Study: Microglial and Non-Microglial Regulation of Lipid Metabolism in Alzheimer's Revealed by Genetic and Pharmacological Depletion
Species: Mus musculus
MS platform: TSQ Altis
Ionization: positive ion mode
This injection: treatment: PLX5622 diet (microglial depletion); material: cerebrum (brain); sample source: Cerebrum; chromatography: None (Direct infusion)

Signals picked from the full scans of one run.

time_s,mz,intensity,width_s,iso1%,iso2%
50,925.6,8.1e4,26,-,-
50,933.5,8.0e4,27,-,-
50,909.2,6.0e4,26,-,-
50,916.1,4.3e4,26,-,-
51,806.6,1.7e6,5,46,-
51,786.6,1.1e6,26,-,-
51,808.6,9.2e5,5,-,-
51,834.6,8.3e5,26,67,-
51,758.5,6.8e5,26,-,-
51,836.6,5.0e5,26,-,-
51,812.6,4.6e5,4,-,-
51,621.4,3.4e5,3,-,-
51,625.3,3.2e5,2,54,-
51,629.4,2.5e5,2,-,-
51,631.4,2.4e5,2,-,-
51,624.4,2.0e5,2,-,-
51,620.4,1.9e5,4,-,-
51,754.1,1.1e5,26,-,-
51,990.7,2.5e4,2,-,-
51,760.6,1.2e7,6,47,26
51,734.5,7.2e6,5,41,9
51,674.4,5.4e6,6,42,-
51,788.6,4.8e6,5,-,-
51,782.6,2.2e6,5,-,-
51,810.6,2.1e6,5,-,-
51,907.1,1.8e4,26,-,-
51,950.0,1.8e4,3,-,-
52,694.6,7.5e4,3,-,-
52,621.8,5.2e4,2,-,-
53,629.1,3.8e4,5,-,-
53,620.0,3.7e4,3,-,-
53,878.2,2.4e4,5,-,-
53,959.1,2.2e4,2,-,-
53,983.1,1.0e4,4,-,-
54,702.1,4.3e4,2,-,-
59,846.8,3.5e5,5,-,-
59,826.4,3.5e5,7,-,-
59,882.8,3.3e5,59,-,-
59,970.3,2.9e5,9,-,-
59,928.0,2.9e5,33,-,-
59,890.6,2.7e5,26,-,-
59,972.3,2.3e5,6,85,-
59,946.5,2.3e5,8,-,-
59,885.4,2.2e5,18,-,-
59,892.8,2.2e5,14,85,-
59,965.5,2.1e5,34,-,-
59,919.5,2.0e5,6,-,-
59,984.9,2.0e5,4,-,-
59,870.2,2.0e5,4,-,-
59,954.4,1.8e5,7,-,-
59,870.8,1.8e5,4,-,-
59,935.2,1.5e5,6,-,-
60,661.5,8.7e5,22,46,-
60,750.5,8.1e5,47,-,-
60,677.4,6.5e5,14,-,-
60,729.6,4.3e5,10,-,-
60,611.4,3.6e5,15,-,-
60,676.4,3.5e5,13,-,-
60,714.5,3.3e5,18,-,-
60,610.4,3.3e5,16,-,-
60,607.3,3.2e5,23,-,-
60,606.4,3.1e5,17,-,-
60,969.3,2.5e5,34,-,-
60,968.2,2.3e5,5,-,-
60,903.9,2.3e5,8,-,-
60,643.9,2.2e5,6,-,-
60,962.1,2.2e5,35,-,-
60,918.7,2.2e5,4,-,-
60,917.3,2.1e5,5,-,-
60,952.1,2.1e5,6,-,-
60,861.0,2.0e5,7,-,-
60,993.6,1.9e5,7,-,-
60,995.0,1.9e5,7,-,-
60,975.5,1.8e5,10,-,-
60,949.5,1.6e5,5,-,-
61,749.6,9.8e5,9,-,-
61,705.5,7.9e5,22,60,-
61,897.6,4.4e5,46,-,-
61,601.5,3.9e5,7,-,-
61,691.3,3.7e5,17,-,-
61,641.4,3.4e5,20,-,-
61,616.2,3.3e5,7,-,-
61,670.4,3.2e5,34,-,-
61,863.0,3.2e5,6,-,-
61,637.4,2.9e5,8,-,-
61,715.4,2.8e5,11,-,-
61,635.4,2.6e5,14,-,-
61,912.4,2.5e5,9,-,-
61,906.6,2.5e5,5,-,-
61,620.3,2.4e5,3,-,-
61,966.5,2.4e5,7,-,-
61,642.2,2.4e5,7,-,-
61,920.6,2.3e5,12,-,-
61,858.4,2.3e5,9,-,-
61,640.9,2.2e5,7,-,-
61,992.1,1.9e5,9,90,-
61,987.2,1.8e5,4,-,-
61,961.0,1.6e5,4,-,-
62,746.6,9.2e5,39,-,-
62,633.4,8.5e5,16,-,-
62,613.5,6.5e5,12,62,-
62,744.6,5.7e5,23,-,-
62,704.5,5.6e5,33,-,-
62,629.4,4.9e5,10,62,-
62,605.4,4.2e5,14,-,-
62,663.5,4.1e5,6,-,-
62,618.5,3.9e5,17,-,-
62,647.4,3.8e5,18,-,-
62,649.5,3.7e5,12,56,-
62,868.7,3.6e5,26,-,-
62,941.7,3.3e5,11,59,-
62,688.0,3.3e5,6,-,-
62,940.6,3.2e5,6,-,-
62,718.9,3.1e5,20,-,-
62,863.6,3.1e5,11,-,-
62,716.9,3.0e5,5,-,-
62,619.4,3.0e5,38,-,-
62,602.4,2.9e5,12,-,-
62,667.4,2.9e5,21,-,-
62,636.1,2.9e5,10,-,-
62,686.4,2.7e5,21,-,-
62,659.3,2.6e5,9,-,-
62,946.9,2.6e5,10,-,-
62,862.3,2.5e5,7,-,-
62,668.3,2.3e5,10,-,-
62,665.9,2.0e5,27,-,-
62,916.3,2.0e5,5,-,-
62,873.0,1.9e5,6,-,-
62,644.5,1.9e5,3,-,-
62,955.6,1.9e5,6,-,-
63,721.4,6.0e5,14,-,-
63,678.4,3.9e5,14,-,-
63,612.8,3.8e5,3,-,-
63,690.5,3.6e5,42,-,-
63,625.0,3.5e5,6,61,-
63,615.6,3.3e5,10,-,-
63,657.9,2.9e5,17,-,-
63,604.2,2.8e5,26,-,-
63,985.6,2.6e5,35,-,-
63,639.4,2.6e5,10,-,-
63,971.0,2.5e5,36,-,-
63,638.4,2.5e5,18,-,-
63,877.4,2.4e5,6,-,-
63,935.7,2.4e5,37,-,-
63,716.2,2.3e5,6,-,-
63,665.2,2.1e5,19,-,-
63,883.3,2.1e5,15,-,-
63,948.2,2.0e5,9,-,-
63,917.8,1.9e5,5,-,-
63,921.3,1.7e5,8,-,-
63,684.9,1.3e5,11,-,-
63,651.5,3.6e5,34,-,-
63,658.5,2.6e5,28,-,-
63,726.9,2.6e5,9,-,-
63,983.5,2.4e5,34,-,-
63,950.4,2.2e5,37,95,-
63,997.6,2.1e5,33,99,-
63,973.8,2.0e5,5,-,-
63,990.2,1.9e5,10,95,-
63,919.9,1.9e5,14,-,-
63,953.5,1.8e5,7,-,-
63,656.6,1.7e5,10,-,-
64,628.6,2.9e5,6,-,-
64,892.1,2.4e5,14,-,-
64,895.0,2.4e5,6,-,-
64,640.4,2.3e5,34,-,-
64,965.9,2.2e5,17,-,-
64,926.0,2.2e5,10,-,-
64,903.3,2.2e5,12,-,-
64,937.7,2.2e5,22,-,-
64,907.8,2.1e5,19,-,-
64,918.3,2.0e5,7,-,-
64,944.2,2.0e5,11,-,-
64,932.3,1.9e5,9,-,-
64,880.1,1.8e5,10,-,-
65,617.4,1.0e6,22,-,-
65,712.5,4.0e5,18,-,-
65,847.6,3.6e5,11,-,-
65,616.4,3.1e5,23,-,-
65,608.3,2.7e5,15,-,-
65,671.4,2.6e5,16,-,-
65,874.6,2.6e5,22,84,-
65,969.8,2.6e5,10,-,-
65,974.7,2.5e5,7,-,-
65,609.4,2.5e5,13,-,-
65,942.6,2.5e5,21,-,-
65,995.3,2.4e5,17,-,-
65,607.8,2.3e5,9,-,-
65,650.5,2.3e5,23,-,-
65,939.2,2.2e5,14,-,-
65,907.4,2.2e5,25,-,-
65,959.8,1.9e5,14,-,-
65,953.1,1.8e5,13,-,-
65,965.1,1.6e5,16,-,-
66,750.3,8.4e5,8,-,-
66,623.4,3.6e5,42,-,-
66,658.7,3.4e5,10,-,-
66,627.1,2.9e5,14,-,-
66,604.5,2.9e5,18,-,-
66,912.6,2.7e5,26,-,-
